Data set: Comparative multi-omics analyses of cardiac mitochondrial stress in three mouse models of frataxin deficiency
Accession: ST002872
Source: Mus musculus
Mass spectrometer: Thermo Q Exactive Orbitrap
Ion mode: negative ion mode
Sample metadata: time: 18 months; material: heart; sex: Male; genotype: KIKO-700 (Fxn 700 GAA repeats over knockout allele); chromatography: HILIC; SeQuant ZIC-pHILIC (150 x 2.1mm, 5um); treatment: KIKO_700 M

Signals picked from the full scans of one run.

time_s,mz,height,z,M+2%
761,245.006,5.6e4,-,-
761,154.026,5.5e4,-,-
761,791.319,5.2e4,-,-
761,316.868,2.5e4,-,-
761,159.041,1.2e4,-,-
762,167.046,4.9e4,-,-
762,140.976,4.0e4,-,-
762,415.845,3.8e4,-,-
762,96.987,2.8e4,-,-
762,194.046,2.4e4,-,-
764,117.054,1.1e5,-,-
764,96.974,7.1e4,-,-
764,96.995,7.0e4,-,-
764,194.959,6.9e4,-,-
764,152.046,4.8e4,-,-
764,195.019,4.7e4,-,-
764,121.039,3.7e4,-,-
764,102.028,3.6e4,-,-
764,181.051,2.6e4,-,-
764,96.980,2.2e4,-,-
764,191.046,1.9e4,-,-
765,804.788,4.5e4,-,-
765,155.035,3.4e4,-,-
765,162.031,3.2e4,-,-
765,89.021,3.2e4,-,-
765,902.764,2.7e4,-,-
765,169.087,2.3e4,-,-
765,184.986,2.0e4,-,-
765,125.900,1.7e4,-,-
766,152.996,1.2e5,-,-
766,534.803,6.3e4,-,-
766,706.812,5.8e4,-,-
766,138.031,5.3e4,-,-
766,261.038,5.2e4,-,-
766,624.800,3.6e4,-,-
766,632.780,3.2e4,-,-
766,526.823,3.1e4,-,-
766,359.015,2.7e4,-,-
766,138.039,1.7e4,-,-
766,183.066,1.2e4,-,-
767,608.836,1.0e5,-,-
767,137.940,6.6e4,-,-
767,154.014,6.2e4,-,-
767,454.976,2.7e4,-,-
767,117.075,2.1e4,-,-
767,294.871,1.9e4,-,-
767,428.856,1.9e4,-,-
767,143.054,1.7e4,-,-
767,192.991,1.5e4,-,-
767,170.082,1.3e4,-,-
769,100.961,2.7e4,-,-
769,159.965,2.3e4,-,-
769,157.062,1.8e4,-,-
770,190.966,2.6e4,-,-
770,182.009,2.1e4,-,-
770,111.045,2.0e4,-,-
770,151.026,1.8e4,-,-
770,256.236,1.8e4,-,-
770,175.051,1.6e4,-,-
770,162.056,1.3e4,-,-
770,137.967,1.3e4,-,-
771,150.001,3.9e4,-,-
771,116.983,3.8e4,-,-
771,414.886,2.7e4,-,-
771,260.025,2.4e4,-,-
771,198.959,2.3e4,-,-
771,160.025,2.2e4,-,-
771,148.015,2.1e4,-,-
771,119.039,2.0e4,-,-
771,114.030,1.8e4,-,-
771,177.048,1.8e4,-,-
771,130.060,1.7e4,-,-
771,316.909,1.7e4,-,-
771,112.056,1.5e4,-,-
773,728.794,4.2e4,-,-
773,289.115,3.2e4,-,-
773,631.800,2.6e4,-,-
773,750.776,2.3e4,-,-
773,222.008,2.2e4,-,-
773,176.928,2.0e4,-,-
773,730.760,2.0e4,-,-
773,330.879,1.8e4,-,-
773,136.991,1.6e4,-,-
773,752.740,1.6e4,-,-
773,152.071,1.6e4,-,-
773,112.012,1.5e4,-,-
773,828.740,1.4e4,-,-
773,619.825,1.2e4,-,-
774,194.939,5.4e4,-,-
774,96.960,3.4e4,-,-
774,204.999,2.7e4,-,-
774,173.129,2.2e4,-,-
774,190.026,2.1e4,-,-
774,432.856,2.0e4,-,-
774,646.783,2.0e4,-,-
774,221.984,2.0e4,-,-
774,181.091,1.4e4,-,-
774,193.050,1.2e4,-,-
774,191.010,1.2e4,-,-
775,197.895,9.4e4,1,-
775,178.884,4.9e4,-,-
775,170.997,4.4e4,-,-
775,414.858,4.3e4,-,-
775,198.893,2.4e4,-,-
775,122.976,2.0e4,-,-
775,127.034,1.8e4,-,-
775,680.788,1.7e4,-,-
775,112.987,1.6e4,-,-
775,744.760,1.6e4,-,-
775,161.010,1.4e4,-,-
777,532.842,1.2e5,-,-
777,289.033,1.1e5,-,-
777,630.818,9.2e4,-,-
777,387.010,6.5e4,-,-
777,629.134,5.2e4,1,-
777,412.870,4.8e4,-,-
777,428.846,2.5e4,-,-
777,164.994,2.0e4,-,-
777,177.048,1.9e4,-,-
778,137.986,5.2e4,-,-
778,250.003,4.4e4,-,-
778,304.991,3.1e4,-,-
778,196.061,1.9e4,-,-
778,125.044,1.6e4,-,-
779,314.019,6.0e4,-,-
779,194.900,4.4e4,-,-
779,210.008,2.8e4,-,-
779,240.018,2.7e4,-,-
779,177.034,1.8e4,-,-
779,205.025,1.6e4,-,-
779,197.057,1.3e4,-,-
781,434.864,1.2e5,-,-
781,198.918,1.1e5,-,-
781,145.014,9.8e4,-,-
781,652.800,4.1e4,-,-
781,330.870,2.5e4,-,-
781,534.818,2.0e4,-,-
781,454.838,1.9e4,-,-
781,110.001,1.9e4,-,-
781,434.851,1.8e4,-,-
781,548.807,1.5e4,-,-
781,668.766,1.2e4,-,-
782,276.936,2.6e4,-,-
782,128.040,2.6e4,-,-
782,236.902,2.4e4,-,-
782,153.056,2.0e4,-,-
782,450.828,1.5e4,-,-
783,254.913,1.3e5,-,-
783,554.823,3.4e4,-,-
783,425.080,2.6e4,-,-
783,404.053,2.0e4,-,-
783,238.910,1.6e4,-,-
783,232.902,1.5e4,-,-
783,89.002,1.5e4,-,-
783,110.044,1.2e4,-,-
785,336.887,1.0e5,-,-
785,686.122,3.3e4,-,-
785,118.005,1.8e4,-,-
785,172.025,1.6e4,-,-
785,185.045,1.4e4,-,-
785,256.236,1.3e4,-,-
785,356.861,1.2e4,-,-
786,150.042,2.7e4,-,-
786,456.846,2.5e4,-,-
786,149.988,2.4e4,-,-
786,192.103,1.6e4,-,-
786,121.004,1.5e4,-,-
786,106.041,1.4e4,-,-
786,314.896,1.3e4,-,-
786,192.991,1.3e4,-,-
786,129.032,1.3e4,-,-
786,358.869,1.2e4,-,-
787,117.056,4.9e4,-,-
787,168.030,4.3e4,-,-
787,342.557,3.5e4,-,-
787,349.022,3.3e4,-,-
787,150.001,3.2e4,-,-
787,159.041,1.5e4,-,-
787,181.014,1.3e4,-,-
787,127.076,1.3e4,-,-
789,191.046,1.5e4,-,-
790,139.040,3.4e4,-,-
790,123.045,3.1e4,-,-
790,190.051,2.4e4,-,-
790,134.036,2.3e4,-,-
790,104.043,2.1e4,-,-
790,145.087,2.1e4,-,-
790,145.041,2.0e4,-,-
790,204.030,1.9e4,-,-
790,148.023,1.6e4,-,-
790,222.028,1.6e4,-,-
790,144.981,1.6e4,-,-
790,272.947,1.4e4,-,-
791,133.005,6.5e4,-,-
791,135.031,5.2e4,-,-
791,139.004,4.6e4,-,-
791,133.004,4.4e4,-,-
791,138.056,4.1e4,-,-
791,238.976,3.9e4,-,-
791,132.804,3.2e4,-,-
